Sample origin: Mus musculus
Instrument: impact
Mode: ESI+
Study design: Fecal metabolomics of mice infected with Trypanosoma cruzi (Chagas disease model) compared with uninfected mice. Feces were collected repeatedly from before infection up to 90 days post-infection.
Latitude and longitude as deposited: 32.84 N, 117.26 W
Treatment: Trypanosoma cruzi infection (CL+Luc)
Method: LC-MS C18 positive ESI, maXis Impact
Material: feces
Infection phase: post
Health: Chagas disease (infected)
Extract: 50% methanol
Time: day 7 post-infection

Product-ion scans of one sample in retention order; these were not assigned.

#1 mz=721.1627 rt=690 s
	117.0976   11%
	175.1382   8%
	380.2485   9%
	389.2535   11%
	409.2702   16%
	438.2913   18%
	438.7952   8%
	447.2946   14%
	467.3112   17%
	467.8140   8%
	496.3329   13%
	496.8343   9%
	505.3376   12%
	525.3534   11%
	563.3755   11%
	621.4200   11%
	679.4619   12%
	721.1625   100%

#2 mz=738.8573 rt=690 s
	117.0967   61%
	389.2532   49%
	402.2641   57%
	431.2828   43%
	438.2926   46%
	447.2951   66%
	460.3035   54%
	467.3129   48%
	489.3222   60%
	491.3204   43%
	496.3325   45%
	505.3357   49%
	621.4167   42%
	665.4444   45%
	735.4988   61%
	735.8381   100%
	736.1737   68%
	736.4962   48%

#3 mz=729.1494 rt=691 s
	706.1514   23%
	706.4859   26%
	706.8221   16%
	707.1564   8%
	707.4880   4%
	725.4990   63%
	725.8340   100%
	726.1694   77%
	726.5019   38%
	726.8362   15%
	727.1725   5%
	727.5007   2%

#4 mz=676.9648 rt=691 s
	117.0975   61%
	175.1381   33%
	388.2484   33%
	410.2623   34%
	438.2912   43%
	497.3264   34%
	505.3260   35%
	519.3358   48%
	526.3458   44%
	555.3629   44%
	562.3710   39%
	606.3953   33%
	674.4446   79%
	674.6993   91%
	674.9529   100%
	675.1981   46%
	675.4517   40%
	676.9637   40%

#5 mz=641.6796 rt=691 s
	117.0956   5%
	349.1852   6%
	380.2491   4%
	389.2479   5%
	402.2595   4%
	409.2687   6%
	447.2927   5%
	467.3110   7%
	496.3362   4%
	505.3294   4%
	525.3486   5%
	525.8470   4%
	547.3635   3%
	554.3678   4%
	563.3682   4%
	621.4130   4%
	639.3978   4%
	641.6805   100%

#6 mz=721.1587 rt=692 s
	117.0966   22%
	175.1374   14%
	380.2460   18%
	389.2520   22%
	409.2676   23%
	438.2885   31%
	438.7914   19%
	447.2942   25%
	467.3092   28%
	467.8113   14%
	496.3286   23%
	505.3341   18%
	525.3496   15%
	554.3725   14%
	563.3749   18%
	621.4159   17%
	679.4583   24%
	721.1592   100%

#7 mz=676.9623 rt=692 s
	117.0967   82%
	133.0911   56%
	175.1375   83%
	389.2484   54%
	438.2931   53%
	447.2845   59%
	453.2929   49%
	468.2948   50%
	475.3000   61%
	496.3292   60%
	504.3264   54%
	526.3430   60%
	540.3564   49%
	555.3618   63%
	674.4486   85%
	674.7011   100%
	674.9498   98%
	676.9635   70%

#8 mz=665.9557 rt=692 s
	117.0964   20%
	226.9535   38%
	446.2833   24%
	467.3070   20%
	482.3134   27%
	496.3302   31%
	496.8322   23%
	504.3309   25%
	533.3440   21%
	554.3732   24%
	555.3600   23%
	583.3934   25%
	663.4396   76%
	663.6927   100%
	663.9404   83%
	664.1938   55%
	664.4371   39%
	665.9537   60%

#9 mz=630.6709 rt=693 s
	90.9853   3%
	158.9705   6%
	226.9536   9%
	409.2691   6%
	425.2640   4%
	431.2823   4%
	432.2761   3%
	447.2925   3%
	460.3036   3%
	467.3068   5%
	496.3347   3%
	525.3510   6%
	554.3736   5%
	576.4051   3%
	595.3683   4%
	621.4216   3%
	628.4091   5%
	630.6705   100%

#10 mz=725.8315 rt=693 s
	117.0965   5%
	380.2484   5%
	389.2525   6%
	409.2680   8%
	438.2888   9%
	447.2931   8%
	467.3098   9%
	496.3304   8%
	496.8331   5%
	505.3341   7%
	525.3509   6%
	563.3758   5%
	621.4175   6%
	679.4584   7%
	706.1502   10%
	706.4851   11%
	706.8187   8%
	725.8315   100%

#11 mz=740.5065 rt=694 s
	117.0968   4%
	389.2525   3%
	402.2613   4%
	409.2693   4%
	431.2822   4%
	438.2884   4%
	447.2921   4%
	460.3012   5%
	467.3107   5%
	489.3213   5%
	496.3299   4%
	505.3356   3%
	518.3433   4%
	621.4178   4%
	679.4597   4%
	723.4847   4%
	737.4969   5%
	740.5073   100%

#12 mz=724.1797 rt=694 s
	117.0967   28%
	380.2472   22%
	389.2528   27%
	409.2682   35%
	438.2904   35%
	447.2934   37%
	467.3097   33%
	496.3317   28%
	505.3351   35%
	563.3755   28%
	621.4160   31%
	679.4581   36%
	706.1515   36%
	706.4851   33%
	720.8264   72%
	721.1599   100%
	721.4932   64%
	721.8276   37%

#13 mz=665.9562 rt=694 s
	117.0968   34%
	158.9707   30%
	175.1391   29%
	226.9557   40%
	380.2439   28%
	409.2679   32%
	438.7888   30%
	446.2888   39%
	467.3108   38%
	496.3261   39%
	525.3498   33%
	554.3747   33%
	663.4406   71%
	663.6923   88%
	663.9452   57%
	664.1973   39%
	664.4401   32%
	665.9549   100%

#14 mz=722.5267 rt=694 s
	117.0968   29%
	175.1373   27%
	380.2469   31%
	389.2529   38%
	409.2680   42%
	438.2895   58%
	438.7914   26%
	447.2934   56%
	467.3098   57%
	496.3298   47%
	496.8325   29%
	505.3338   34%
	525.3514   34%
	554.3727   26%
	563.3747   35%
	621.4166   38%
	679.4583   43%
	720.8268   100%

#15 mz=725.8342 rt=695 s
	117.0971   4%
	380.2495   5%
	389.2532   6%
	409.2705   8%
	438.2900   9%
	447.2941   7%
	467.3123   8%
	467.8116   4%
	496.3317   7%
	505.3358   6%
	525.3534   6%
	554.3745   5%
	563.3768   5%
	621.4196   6%
	679.4603   7%
	706.1521   5%
	706.4863   6%
	725.8340   100%

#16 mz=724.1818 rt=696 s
	117.0976   67%
	380.2485   52%
	389.2541   62%
	409.2699   76%
	438.2911   100%
	447.2945   83%
	467.3111   90%
	496.3319   79%
	505.3360   72%
	525.3526   62%
	554.3757   48%
	563.3782   72%
	621.4185   69%
	679.4608   78%
	706.1527   48%
	720.8290   75%
	721.1609   94%
	721.4943   72%

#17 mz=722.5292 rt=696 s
	117.0975   50%
	175.1379   47%
	380.2490   62%
	389.2532   75%
	409.2706   96%
	438.2909   100%
	447.2942   92%
	467.3102   100%
	467.8137   49%
	496.3319   88%
	496.8338   52%
	505.3353   68%
	525.3534   68%
	554.3731   49%
	563.3771   68%
	621.4197   68%
	679.4620   88%
	720.8283   95%

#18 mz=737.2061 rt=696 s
	117.0969   85%
	402.2638   78%
	409.2691   86%
	431.2813   93%
	433.2797   71%
	438.2910   93%
	447.2954   74%
	460.3032   92%
	467.3133   86%
	489.3231   100%
	496.3314   76%
	505.3362   65%
	518.3461   99%
	547.3661   72%
	563.3758   64%
	621.4188   75%
	679.4626   80%
	723.4861   65%

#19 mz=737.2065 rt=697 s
	117.0974   82%
	175.1386   62%
	402.2637   67%
	409.2714   67%
	431.2831   83%
	433.2787   61%
	438.2900   100%
	447.2949   61%
	460.3052   92%
	467.3127   79%
	489.3267   76%
	496.3352   77%
	505.3377   58%
	518.3450   61%
	563.3786   57%
	621.4204   61%
	679.4601   68%
	723.4883   69%

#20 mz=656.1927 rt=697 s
	395.2568   4%
	410.2558   4%
	417.2701   4%
	453.2964   3%
	467.3123   3%
	475.3067   3%
	482.3200   4%
	490.3160   3%
	511.3378   6%
	533.3602   4%
	540.3672   3%
	548.3605   4%
	555.3694   3%
	652.6902   8%
	652.9366   7%
	653.1815   5%
	653.4452   4%
	656.1932   100%

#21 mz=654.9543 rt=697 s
	117.0967   33%
	388.2447   25%
	395.2586   25%
	417.2651   34%
	438.2920   32%
	439.2774   23%
	453.2914   26%
	467.3141   33%
	496.3293   31%
	497.3243   27%
	511.3367   24%
	562.3726   23%
	651.4370   36%
	652.4428   100%
	652.6899   97%
	652.9388   70%
	653.1815   41%
	653.4377   37%

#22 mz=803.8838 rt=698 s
	117.0975   4%
	157.1279   4%
	186.1284   3%
	381.2406   3%
	389.2536   4%
	409.2744   3%
	410.2611   3%
	438.2927   4%
	439.2835   4%
	467.3130   4%
	468.3011   4%
	496.3296   3%
	497.3221   3%
	526.3453   4%
	555.3659   4%
	621.4194   3%
	737.5054   3%
	803.8862   100%

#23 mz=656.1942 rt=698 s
	175.1382   4%
	395.2581   4%
	424.2751   4%
	446.2876   3%
	467.3136   3%
	475.3138   3%
	482.3185   3%
	489.3223   3%
	504.3317   4%
	511.3378   4%
	526.3496   4%
	533.3531   4%
	540.3546   5%
	547.3658   4%
	584.3878   3%
	598.4069   3%
	652.6938   5%
	656.1931   100%

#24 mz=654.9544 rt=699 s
	117.0977   28%
	233.1798   25%
	366.2358   27%
	417.2689   38%
	432.2745   26%
	438.2904   25%
	439.2822   26%
	468.3092   41%
	482.3196   38%
	496.3351   41%
	497.3319   28%
	525.3520   33%
	533.3398   29%
	652.4404   57%
	652.6924   100%
	652.9406   57%
	653.1859   37%
	653.4258   37%

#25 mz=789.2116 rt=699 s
	117.0977   4%
	175.1383   3%
	380.2505   3%
	409.2708   3%
	417.2688   4%
	446.2899   4%
	447.2965   3%
	467.3117   4%
	475.3118   4%
	504.3307   3%
	562.3724   3%
	621.4213   3%
	679.4636   3%
	737.5036   4%
	740.1741   3%
	740.5123   5%
	740.8503   4%
	789.2100   100%

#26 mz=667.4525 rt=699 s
	117.0976   5%
	226.9559   6%
	389.2549   5%
	409.2714   7%
	438.2904   7%
	447.2941   7%
	467.3162   8%
	482.3214   5%
	489.3267   5%
	496.3372   6%
	525.3510   6%
	533.3486   6%
	547.3693   6%
	554.3748   8%
	554.8803   5%
	563.3788   5%
	621.4156   5%
	667.4509   100%

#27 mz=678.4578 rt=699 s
	117.0973   8%
	380.2487   6%
	433.2757   6%
	437.2402   6%
	438.2908   8%
	447.2898   6%
	475.3121   7%
	489.3227   5%
	496.3303   9%
	518.3480   6%
	520.3273   5%
	525.3552   7%
	547.3581   5%
	554.3654   5%
	555.3760   5%
	583.3968   7%
	621.4185   5%
	678.4574   100%

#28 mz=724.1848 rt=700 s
	117.0974   65%
	175.1390   47%
	380.2509   53%
	389.2551   67%
	409.2707   76%
	438.2923   89%
	438.7946   45%
	447.2966   100%
	467.3127   100%
	467.8128   46%
	496.3340   90%
	496.8358   47%
	505.3378   84%
	525.3547   72%
	554.3766   50%
	563.3798   69%
	621.4210   79%
	679.4626   93%

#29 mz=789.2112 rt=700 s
	117.0981   5%
	175.1392   4%
	409.2712   3%
	417.2678   4%
	438.2906   3%
	446.2905   4%
	447.2973   4%
	467.3143   4%
	475.3120   3%
	496.3326   3%
	504.3329   5%
	533.3516   3%
	563.3799   4%
	737.5057   3%
	740.1783   3%
	740.5161   4%
	740.8491   3%
	789.2110   100%

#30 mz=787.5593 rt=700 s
	117.0973   94%
	157.1279   64%
	175.1383   100%
	417.2683   78%
	446.2897   79%
	447.2949   63%
	467.3161   70%
	475.3083   73%
	496.3355   61%
	504.3330   72%
	505.3335   60%
	533.3514   64%
	562.3771   65%
	621.4172   69%
	679.4656   66%
	740.1748   68%
	740.5123   89%
	784.5414   61%

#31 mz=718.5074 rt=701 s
	117.0975   82%
	175.1383   62%
	186.1298   39%
	233.1800   39%
	380.2516   55%
	389.2549   68%
	409.2710   82%
	438.2913   96%
	447.2964   100%
	467.3123   88%
	496.3343   76%
	505.3385   94%
	525.3544   65%
	554.3765   44%
	563.3800   76%
	621.4219   73%
	679.4638   72%
	714.9806   51%

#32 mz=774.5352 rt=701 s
	117.0981   4%
	409.2702   4%
	424.2748   4%
	438.2914   4%
	453.2982   5%
	467.3134   4%
	482.3162   4%
	511.3379   5%
	540.3593   4%
	569.3798   4%
	709.4766   4%
	725.5021   10%
	725.8381   12%
	726.1706   7%
	726.5068   3%
	754.8539   5%
	755.1890   4%
	774.5353   100%

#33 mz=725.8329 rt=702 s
	117.0968   4%
	380.2490   4%
	389.2534   5%
	409.2690   6%
	438.2903   8%
	438.7927   3%
	447.2946   6%
	467.3109   7%
	467.8128   4%
	496.3312   6%
	496.8329   3%
	505.3346   5%
	525.3518   5%
	554.3741   4%
	563.3761   4%
	621.4182   5%
	679.4589   6%
	725.8331   100%

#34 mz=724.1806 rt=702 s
	117.0967   54%
	175.1375   46%
	380.2494   57%
	389.2528   69%
	409.2700   85%
	438.2895   89%
	438.7922   49%
	447.2939   90%
	467.3115   100%
	467.8133   46%
	496.3311   84%
	496.8341   42%
	505.3354   79%
	525.3525   72%
	554.3745   57%
	563.3779   71%
	621.4189   82%
	679.4603   86%

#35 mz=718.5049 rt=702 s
	117.0971   67%
	175.1381   71%
	233.1793   36%
	380.2486   52%
	389.2537   72%
	409.2692   74%
	438.2899   82%
	438.7944   36%
	447.2948   100%
	467.3114   81%
	496.3322   73%
	505.3366   75%
	525.3528   58%
	554.3760   46%
	563.3772   65%
	621.4185   73%
	679.4603   83%
	714.9797   45%

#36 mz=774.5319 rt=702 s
	117.0971   4%
	409.2693   4%
	424.2751   3%
	438.2895   4%
	453.2954   4%
	467.3098   3%
	482.3185   5%
	496.3311   5%
	505.3348   3%
	511.3392   4%
	540.3561   4%
	569.3812   3%
	709.4728   4%
	725.5013   8%
	725.8358   10%
	726.1671   6%
	737.5043   3%
	774.5328   100%

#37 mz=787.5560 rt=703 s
	99.0870   68%
	117.0966   90%
	157.1271   75%
	175.1374   77%
	389.2526   69%
	409.2688   66%
	417.2688   68%
	438.2922   73%
	446.2865   74%
	447.2949   93%
	467.3118   80%
	475.3114   68%
	496.3328   67%
	504.3293   100%
	505.3350   64%
	525.3506   64%
	679.4625   75%
	753.4954   64%

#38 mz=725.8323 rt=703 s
	117.0969   4%
	380.2486   4%
	389.2528   5%
	409.2688   6%
	438.2891   7%
	438.7913   3%
	447.2937   6%
	467.3100   7%
	467.8123   3%
	496.3304   6%
	496.8331   3%
	505.3344   5%
	525.3514   5%
	554.3734   3%
	563.3758   4%
	621.4185   5%
	679.4590   6%
	725.8320   100%

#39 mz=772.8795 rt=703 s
	117.0968   49%
	175.1373   40%
	395.2513   35%
	409.2707   39%
	424.2754   35%
	453.2935   35%
	467.3117   40%
	482.3166   39%
	505.3347   36%
	540.3575   39%
	709.4678   35%
	725.4985   81%
	725.8346   100%
	726.1630   51%
	737.5013   33%
	769.5276   44%
	769.8565   40%
	770.1934   34%

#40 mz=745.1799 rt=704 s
	380.2485   6%
	409.2696   6%
	438.2904   9%
	447.2954   8%
	467.3097   10%
	496.3296   8%
	505.3333   6%
	525.3533   7%
	679.4575   6%
	725.4977   69%
	725.8324   73%
	726.1664   43%
	726.5016   19%
	737.5029   6%
	741.1762   8%
	741.5103   24%
	741.8455   13%
	745.1804   100%

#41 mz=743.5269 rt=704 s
	467.3091   2%
	496.3329   2%
	725.4972   15%
	725.8333   15%
	726.1671   7%
	726.5026   2%
	740.1738   68%
	740.5077   100%
	740.8430   65%
	741.1766   34%
	741.5101   14%
	741.8478   4%

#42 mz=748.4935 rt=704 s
	725.4976   53%
	725.8331   59%
	726.1663   42%
	726.4992   24%
	726.8360   10%
	727.1680   3%
	744.8453   63%
	745.1796   100%
	745.5148   78%
	745.8491   37%
	746.1826   16%
	746.5124   4%
	746.8499   2%

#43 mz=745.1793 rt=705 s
	117.0967   7%
	409.2693   10%
	438.2917   10%
	447.2944   9%
	467.3101   7%
	496.3328   10%
	525.3521   8%
	554.3733   7%
	679.4593   7%
	725.4985   54%
	725.8337   62%
	726.1683   41%
	726.5019   18%
	737.5018   10%
	741.1762   7%
	741.5126   19%
	741.8444   10%
	745.1810   100%

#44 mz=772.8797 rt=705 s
	117.0970   47%
	175.1380   46%
	409.2712   42%
	419.2633   48%
	424.2744   46%
	438.2921   51%
	453.2945   40%
	467.3095   43%
	482.3174   53%
	496.3299   44%
	540.3581   43%
	709.4706   45%
	725.4998   89%
	725.8332   100%
	726.1678   78%
	737.4999   50%
	767.5111   40%
	769.8576   43%

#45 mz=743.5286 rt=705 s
	409.2701   4%
	438.2912   4%
	447.2932   3%
	467.3101   4%
	496.3315   4%
	621.4208   3%
	679.4618   3%
	725.4995   18%
	725.8342   18%
	726.1673   10%
	726.4996   4%
	737.5032   4%
	740.1745   69%
	740.5085   100%
	740.8429   69%
	741.1786   34%
	741.5131   15%
	741.8434   6%

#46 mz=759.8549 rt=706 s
	117.0971   4%
	175.1379   4%
	402.2625   4%
	431.2814   5%
	438.2882   4%
	447.2976   4%
	460.3011   5%
	467.3094   5%
	489.3223   5%
	489.8238   4%
	496.3323   4%
	679.4570   4%
	723.4857   4%
	737.5038   4%
	740.1710   13%
	740.5060   15%
	740.8450   9%
	759.8565   100%

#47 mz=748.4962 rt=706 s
	725.4983   38%
	725.8337   47%
	726.1697   30%
	726.5016   18%
	726.8360   7%
	727.1725   2%
	744.8469   63%
	745.1812   100%
	745.5157   74%
	745.8492   38%
	746.1832   13%
	746.5168   6%

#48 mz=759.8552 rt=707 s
	117.0971   5%
	389.2533   4%
	409.2691   4%
	438.2915   5%
	447.2906   4%
	460.3026   5%
	467.3105   5%
	489.3229   4%
	496.3344   5%
	518.3479   4%
	547.3641   4%
	563.3748   4%
	679.4598   4%
	737.4957   4%
	740.1718   10%
	740.5067   9%
	740.8425   6%
	759.8560   100%

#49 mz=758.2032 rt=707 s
	117.0971   31%
	175.1375   22%
	380.2489   21%
	409.2663   27%
	431.2820   24%
	438.2914   24%
	460.3032   22%
	467.3108   25%
	496.3306   29%
	518.3448   21%
	621.4196   24%
	679.4607   28%
	740.1736   35%
	740.5073   33%
	754.8471   56%
	755.1824   100%
	755.5148   59%
	755.8499   36%

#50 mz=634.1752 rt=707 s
	158.9693   7%
	186.1286   2%
	226.9572   19%
	409.2692   4%
	424.2766   2%
	432.2751   3%
	433.2786   3%
	435.2570   3%
	439.2794   3%
	447.2931   3%
	467.3183   4%
	496.3300   3%
	533.3547   3%
	630.6733   4%
	631.1769   3%
	631.4055   8%
	632.4108   2%
	634.1775   100%

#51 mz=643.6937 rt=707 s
	175.1382   43%
	402.2584   59%
	409.2673   55%
	409.7693   54%
	431.2863   51%
	438.2896   51%
	460.3043   51%
	467.3099   74%
	489.3285   55%
	490.3153   42%
	496.3336   72%
	525.3508   47%
	554.3748   48%
	570.3725   43%
	640.4091   88%
	640.9124   100%
	641.4205   73%
	641.6785   47%

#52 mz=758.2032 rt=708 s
	117.0966   49%
	175.1372   37%
	402.2606   35%
	431.2807   54%
	433.2769   36%
	438.2905   41%
	447.2938   52%
	460.3039   66%
	467.3113   42%
	489.3211   46%
	505.3324   38%
	518.3466   40%
	525.3547   36%
	723.4858   39%
	740.5165   43%
	754.8481   54%
	755.1840   100%
	755.5164   47%

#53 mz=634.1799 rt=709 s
	90.9854   3%
	158.9688   8%
	226.9553   17%
	403.2517   3%
	409.2696   4%
	431.2809   4%
	438.2946   5%
	446.7850   4%
	447.2981   3%
	460.3011   3%
	467.3103   3%
	482.8202   3%
	496.3344   5%
	525.3512   3%
	630.6796   4%
	631.4064   15%
	632.4058   3%
	634.1774   100%

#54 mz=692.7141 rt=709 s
	99.0884   5%
	117.0967   5%
	133.0904   6%
	175.1389   6%
	467.3119   5%
	497.3246   5%
	511.3377   4%
	540.3556   4%
	541.3461   4%
	555.3702   5%
	584.3914   4%
	613.9015   4%
	621.4121   4%
	681.4478   5%
	689.2142   6%
	689.4601   9%
	689.7154   8%
	692.7151   100%

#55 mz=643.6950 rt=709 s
	117.0957   32%
	389.2498   39%
	409.2717   45%
	438.3084   37%
	438.7891   40%
	447.2965   40%
	460.2995   33%
	467.3087   43%
	496.3290   41%
	512.3288   43%
	525.3543   42%
	554.3667   48%
	554.8755   63%
	621.4153   32%
	640.4064   73%
	640.9150   100%
	641.4272   57%
	641.9210   40%

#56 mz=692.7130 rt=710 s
	87.0511   5%
	117.0960   6%
	133.0923   6%
	482.3129   5%
	504.3325   5%
	511.3296   5%
	547.3619   4%
	554.3754   5%
	555.3647   5%
	569.3762   5%
	584.3751   4%
	621.4083   6%
	678.4526   5%
	679.4599   5%
	689.2118   9%
	689.4549   8%
	690.4544   4%
	692.7130   100%

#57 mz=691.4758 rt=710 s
	99.0876   27%
	117.0980   47%
	226.9575   27%
	233.1787   32%
	431.2762   28%
	467.3145   28%
	468.2985   32%
	511.3324   26%
	555.3677   30%
	563.3723   39%
	665.4406   29%
	670.9508   63%
	671.4524   27%
	688.9582   45%
	689.2079   88%
	689.4559   100%
	689.7070   30%
	689.9586   28%

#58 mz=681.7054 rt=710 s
	117.0965   5%
	175.1387   5%
	446.2896   4%
	461.2912   4%
	475.3064   5%
	496.3287   5%
	519.3344   5%
	533.3498   6%
	548.3608   6%
	555.3666   5%
	562.3692   5%
	667.1896   5%
	678.2039   17%
	678.4502   21%
	678.7025   10%
	678.9594   5%
	679.4379   5%
	681.7059   100%

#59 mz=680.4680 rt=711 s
	175.1371   19%
	410.2587   17%
	439.2772   16%
	446.2840   18%
	467.3137   18%
	475.3047   16%
	504.3229   17%
	526.3463   15%
	533.3467   15%
	667.1955   15%
	677.2141   20%
	677.4084   69%
	677.7102   16%
	677.9470   61%
	678.2021   100%
	678.4529   95%
	678.7043   40%
	678.9530   32%

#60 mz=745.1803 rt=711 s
	117.0973   5%
	380.2472   4%
	389.2528   5%
	409.2682   7%
	438.2904   9%
	447.2939   7%
	467.3107   8%
	467.8120   5%
	496.3307   7%
	505.3351   6%
	525.3533   7%
	554.3744   5%
	679.4625   6%
	725.4977   11%
	725.8318   13%
	726.1675   9%
	737.5004   6%
	745.1804   100%

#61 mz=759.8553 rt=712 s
	117.0974   4%
	175.1375   3%
	389.2524   3%
	402.2598   4%
	409.2667   3%
	431.2820   4%
	438.2913   6%
	447.2942   4%
	460.3018   5%
	467.3122   4%
	489.3233   5%
	496.3310   5%
	505.3333   3%
	518.3450   4%
	547.3646   3%
	679.4614   4%
	737.5037   4%
	759.8558   100%

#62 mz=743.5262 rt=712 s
	380.2481   21%
	389.2509   26%
	409.2676   31%
	438.2897   35%
	447.2941   28%
	467.3121   35%
	496.3315   33%
	505.3352   25%
	525.3527   23%
	554.3745   21%
	679.4607   26%
	725.4964   39%
	725.8339   39%
	737.5013   25%
	740.1732   65%
	740.5073   100%
	740.8419   58%
	741.1761   36%

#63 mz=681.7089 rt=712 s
	117.0973   4%
	175.1361   4%
	403.2533   5%
	405.2456   4%
	417.2630   5%
	446.2883   4%
	453.2925   4%
	461.2947   4%
	468.3008   5%
	475.3100   5%
	482.3187   5%
	533.3488   4%
	678.2009   10%
	678.4549   9%
	678.6994   6%
	678.9494   5%
	679.4444   6%
	681.7083   100%

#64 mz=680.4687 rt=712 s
	117.0974   33%
	403.2491   22%
	468.3008   17%
	475.3109   23%
	511.3376   19%
	526.3513   19%
	533.3541   19%
	554.3751   18%
	584.3820   18%
	667.4281   21%
	677.4079   100%
	677.4687   23%
	677.9540   46%
	678.2040   75%
	678.4243   53%
	678.4535   57%
	678.7015   36%
	678.9594   32%

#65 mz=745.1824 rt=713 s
	380.2499   6%
	389.2545   5%
	409.2696   7%
	438.2911   8%
	447.2968   7%
	467.3129   9%
	496.3327   8%
	505.3389   5%
	525.3552   6%
	554.3726   4%
	563.3791   4%
	621.4203   5%
	679.4629   5%
	725.5019   7%
	725.8369   8%
	726.1715   4%
	737.5023   6%
	745.1830   100%

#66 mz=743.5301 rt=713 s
	117.0975   36%
	380.2502   35%
	389.2544   36%
	409.2711   45%
	438.2929   59%
	447.2970   47%
	467.3136   58%
	496.3333   55%
	505.3368   37%
	525.3542   36%
	621.4213   41%
	679.4634   48%
	725.5032   40%
	725.8375   40%
	737.5059   51%
	740.1758   61%
	740.5087   100%
	740.8463   58%

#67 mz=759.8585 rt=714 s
	117.0976   3%
	389.2546   3%
	409.2692   4%
	431.2840   4%
	438.2933   4%
	447.2973   4%
	460.3033   5%
	467.3122   4%
	489.3238   4%
	496.3323   4%
	505.3367   3%
	518.3476   4%
	547.3654   3%
	665.4446   3%
	679.4628   3%
	723.4908   3%
	737.5048   3%
	759.8582   100%

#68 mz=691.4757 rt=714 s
	117.0975   77%
	133.0913   53%
	447.2869   55%
	460.3004   50%
	461.2950   51%
	467.3131   61%
	496.3315   53%
	511.3387   58%
	518.3469   52%
	525.3548   73%
	526.3441   68%
	554.3755   63%
	670.9576   97%
	671.2097   53%
	689.2128   53%
	689.4471   100%
	689.7177   49%
	691.4733   100%

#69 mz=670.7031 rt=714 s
	133.0917   4%
	157.1291   4%
	388.2466   5%
	417.2769   4%
	431.2800   5%
	475.3113   4%
	497.3275   4%
	504.3350   4%
	511.3394   4%
	562.3713   4%
	563.3737   4%
	577.3770   4%
	656.4474   5%
	667.2025   17%
	667.4498   17%
	667.6959   10%
	667.9517   4%
	670.7040   100%

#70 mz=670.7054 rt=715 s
	87.0517   4%
	133.0926   3%
	417.2684   4%
	467.3138   4%
	468.3063   3%
	482.3212   4%
	497.3312   5%
	511.3436   3%
	533.3524   4%
	554.3716   3%
	555.3629   3%
	562.3762   4%
	584.3851   4%
	656.1949   4%
	667.2012   10%
	667.4530   11%
	667.7042   5%
	670.7047   100%

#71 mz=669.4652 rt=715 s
	133.0912   18%
	226.9561   42%
	424.2760   19%
	432.2723   21%
	439.2816   19%
	446.2879   19%
	505.3235   18%
	584.3897   24%
	656.4445   19%
	665.9579   58%
	666.2141   77%
	666.4618   81%
	666.7074   53%
	666.9551   88%
	667.2003   100%
	667.4528   82%
	667.7018   58%
	667.9494   28%

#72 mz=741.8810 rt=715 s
	117.0974   49%
	380.2517   54%
	389.2539   55%
	409.2724   72%
	438.2932   89%
	447.2974   71%
	467.3131   100%
	467.8153   50%
	496.3343   86%
	505.3366   52%
	525.3552   67%
	525.8587   42%
	554.3781   51%
	563.3799   51%
	621.4219   56%
	679.4648   70%
	737.5059   78%
	740.1786   55%

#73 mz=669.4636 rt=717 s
	117.0979   21%
	133.0927   18%
	226.9566   37%
	417.2672   19%
	424.2752   18%
	446.2953   18%
	467.3088   18%
	591.3868   19%
	592.3863   17%
	665.9615   38%
	666.2099   95%
	666.4615   100%
	666.7060   60%
	666.9526   70%
	667.2004   83%
	667.4451   74%
	667.7020   36%
	667.9521   22%

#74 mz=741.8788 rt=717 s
	117.0971   47%
	380.2504   54%
	389.2549   56%
	409.2704   79%
	438.2913   100%
	438.7934   42%
	447.2959   72%
	467.3120   85%
	467.8153   41%
	496.3341   88%
	496.8361   47%
	505.3380   53%
	525.3539   63%
	554.3748   56%
	563.3786   45%
	621.4214   54%
	679.4628   61%
	737.5042   74%
